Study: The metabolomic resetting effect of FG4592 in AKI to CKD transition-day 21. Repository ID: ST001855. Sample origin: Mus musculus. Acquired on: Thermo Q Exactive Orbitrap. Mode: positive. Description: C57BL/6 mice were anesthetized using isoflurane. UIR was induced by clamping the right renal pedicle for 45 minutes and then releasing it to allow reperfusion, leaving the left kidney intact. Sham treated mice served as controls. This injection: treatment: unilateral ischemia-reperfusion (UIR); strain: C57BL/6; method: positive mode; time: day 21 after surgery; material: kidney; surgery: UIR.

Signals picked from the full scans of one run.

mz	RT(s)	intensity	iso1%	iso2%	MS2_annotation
100.1	249	3.5e7	5	-
149.0	249	2.4e7	1	2
130.1	249	5.2e6	7	20
279.2	251	2.5e7	-	-
118.1	251	6.0e6	9	5
324.2	251	4.9e6	-	-	C18H30NO4+
149.0	252	2.3e7	2	2
217.2	252	1.5e7	11	-
149.0	255	2.3e7	-	-
217.2	255	1.6e7	11	-	C10H21N2O3+
149.0	258	2.1e7	-	-
132.1	258	8.8e6	-	-
130.0	261	5.0e6	-	-
100.1	263	3.3e7	-	-
100.1	267	3.2e7	-	-
279.2	267	2.5e7	-	-
149.0	267	2.4e7	-	-
118.1	269	5.6e6	7	8
324.2	269	5.5e6	-	-	C18H30NO4+
149.0	270	2.2e7	0	-
132.1	273	6.3e6	-	-
294.2	276	4.5e6	14	-
100.1	278	3.3e7	-	-
100.1	281	3.4e7	-	-
132.1	281	6.8e6	7	-
118.1	281	6.3e6	-	-
130.1	282	5.2e6	-	-
279.2	284	2.6e7	-	-
149.0	288	2.4e7	-	-
268.1	288	1.0e7	12	-
132.1	293	5.4e6	-	-
279.2	294	2.4e7	-	-
130.0	296	5.9e6	2	9
132.1	297	5.5e6	-	-
232.1	299	9.1e6	13	1
279.2	300	2.5e7	-	-
149.0	300	2.3e7	-	-
232.1	300	9.5e6	13	1
100.1	305	3.0e7	5	3
232.1	305	9.8e6	12	-
269.1	305	7.3e6	2	1
130.0	305	5.5e6	-	-
137.0	307	1.3e7	4	2	C5H5N4O+
149.0	311	2.1e7	-	-
217.2	312	6.8e6	10	-
280.2	312	4.3e6	-	-
149.0	315	2.1e7	-	-
100.1	317	3.1e7	-	-
137.0	317	5.2e6	8	2
132.1	317	5.2e6	7	-
285.1	319	5.4e6	-	-
308.1	322	6.7e6	14	-	C12H22NO8+
149.0	323	2.2e7	-	-
130.0	323	5.2e6	-	-
234.1	323	4.6e6	11	-
232.1	325	8.3e6	20	-
279.2	328	2.2e7	-	-
149.0	329	2.1e7	-	-
285.1	331	5.5e6	11	-
297.0	331	5.0e6	23	23
149.0	335	1.9e7	-	-
132.1	335	4.9e6	7	3
279.2	337	2.1e7	-	-
367.1	341	7.3e6	18	2
130.1	341	5.1e6	-	-
279.2	343	2.3e7	18	2
120.1	344	2.3e8	16	1	C8H10N+
166.1	346	6.6e8	12	-
149.1	346	7.1e6	12	7	C9H9O2+
166.1	347	7.8e8	0	-
120.1	347	4.2e8	9	-	C8H10N+
328.1	347	2.8e7	18	2
162.1	347	8.0e6	5	2
310.1	347	7.2e6	20	-
230.1	347	7.1e6	15	18	C11H20NO4+
118.1	347	7.0e6	5	22
131.0	347	6.8e6	-	-
118.1	347	6.1e6	6	26
130.0	347	5.6e6	-	-
103.1	347	5.5e6	-	-
132.1	347	4.8e6	-	-
120.1	349	2.7e8	14	-
100.1	349	2.8e7	-	-
149.0	349	4.5e6	18	-
166.1	350	1.3e8	0	2
100.1	353	2.9e7	-	-
279.2	356	2.3e7	18	-
149.0	356	2.2e7	-	-
130.1	356	5.4e6	2	-
130.0	359	5.3e6	-	-
384.1	359	4.7e6	14	-	S-N6-succinyladenosine, C14H17N5O8 [M+H]+
100.1	361	3.2e7	0	5
279.2	361	2.1e7	5	-
149.0	362	2.0e7	-	-
342.1	362	8.2e6	15	-	C15H20NO8+
242.1	364	5.5e6	-	-	C9H17NNaO5+
221.1	364	5.4e6	-	-
220.1	367	1.2e7	2	-
130.1	372	5.0e6	-	-
279.2	376	2.2e7	18	-
132.1	379	4.7e6	-	-	C6H14NO2+
243.2	382	1.5e7	7	-
279.2	384	2.0e7	-	-
100.1	386	3.1e7	-	-
149.0	386	1.9e7	-	-
130.1	386	5.0e6	-	-
279.2	387	1.9e7	19	-
118.1	390	5.4e6	-	-
132.1	390	4.2e6	-	-
188.1	401	4.2e7	-	-
206.0	401	4.5e6	21	-
205.1	403	2.2e8	12	-	C11H13N2O2+
100.1	403	3.3e7	6	6
146.1	403	1.2e7	5	-
159.1	403	8.5e6	8	3	C10H11N2+
205.1	404	1.7e8	16	1	C11H13N2O2+
202.0	404	4.5e7	-	-
154.0	404	4.0e7	2	-	C8H9ClN+
201.1	404	1.4e7	4	-
156.0	404	1.3e7	3	3
146.1	404	8.1e6	8	-
256.8	404	7.6e6	-	-
159.1	404	5.9e6	12	4
118.1	404	5.7e6	9	7
384.8	404	4.9e6	-	-
132.1	404	4.5e6	8	4	C6H14NO2+
144.1	404	4.2e6	-	-
156.0	405	4.3e7	1	1
203.0	405	1.6e7	1	5
155.0	405	1.2e7	-	-
155.0	407	8.4e6	-	-
200.0	408	7.2e7	1	1
202.0	408	2.3e7	-	-
279.2	408	1.8e7	-	-
100.1	410	2.9e7	-	-
710.1	410	4.8e6	5	-
709.9	410	4.6e6	5	-
154.0	410	4.4e6	-	-
149.0	416	1.7e7	-	-
279.2	418	1.9e7	-	-
190.0	424	4.3e6	11	8	C10H8NO3+
100.1	427	3.2e7	-	-
149.0	427	1.9e7	-	-
295.1	430	4.5e6	-	-
279.2	436	1.9e7	-	-
100.1	438	3.0e7	-	-
149.0	438	1.8e7	2	-
130.1	438	4.8e6	-	-
149.0	441	1.7e7	2	3
279.2	442	2.0e7	18	-
130.2	442	8.7e6	-	-
130.0	442	5.2e6	-	-
317.2	442	4.9e6	-	-
132.1	442	4.7e6	6	-
149.0	446	1.9e7	-	-
149.9	450	5.1e6	8	10
300.2	452	7.7e6	-	-
130.0	452	5.7e6	-	-
145.9	452	4.8e6	8	2
147.9	452	4.6e6	9	-
100.1	453	3.3e7	-	-
149.0	458	1.8e7	1	3
100.1	461	3.1e7	-	-
149.0	461	1.8e7	1	-
279.2	462	1.8e7	-	-
149.0	465	1.8e7	-	-
226.1	467	4.5e6	8	-	C12H20NO3+
130.0	468	5.3e6	-	-
149.0	470	1.7e7	-	-
180.1	470	8.2e6	1	2
100.1	471	3.1e7	-	-
149.0	476	1.7e7	10	-
226.1	477	5.1e6	3	-
130.0	487	5.5e6	-	-
149.0	488	1.8e7	-	-
100.1	490	3.1e7	-	-
100.1	501	3.1e7	-	-
194.1	502	4.1e6	3	-	C10H11NO3 [M+H]+
149.0	507	1.7e7	-	-
100.1	508	3.3e7	-	-
130.1	508	5.2e6	-	-
149.0	510	1.8e7	-	-
149.0	513	1.7e7	-	-
130.0	513	5.9e6	-	-
100.1	518	3.1e7	0	-
198.1	527	1.3e7	4	1	C14H16N+
242.2	530	1.5e7	-	-	C16H20NO+
130.1	532	7.2e6	-	-
132.1	532	4.2e6	6	5
279.2	533	1.7e7	-	-
149.0	536	1.6e7	-	-
174.2	541	8.1e6	10	-
130.1	545	5.6e6	6	6
149.0	548	1.8e7	-	-
130.1	550	5.1e6	-	-
179.1	552	5.9e6	8	5
100.1	561	3.2e7	6	3
149.0	564	1.8e7	-	-
361.1	564	6.3e6	-	-	C18H21N2O6+
83.1	573	7.2e6	6	1
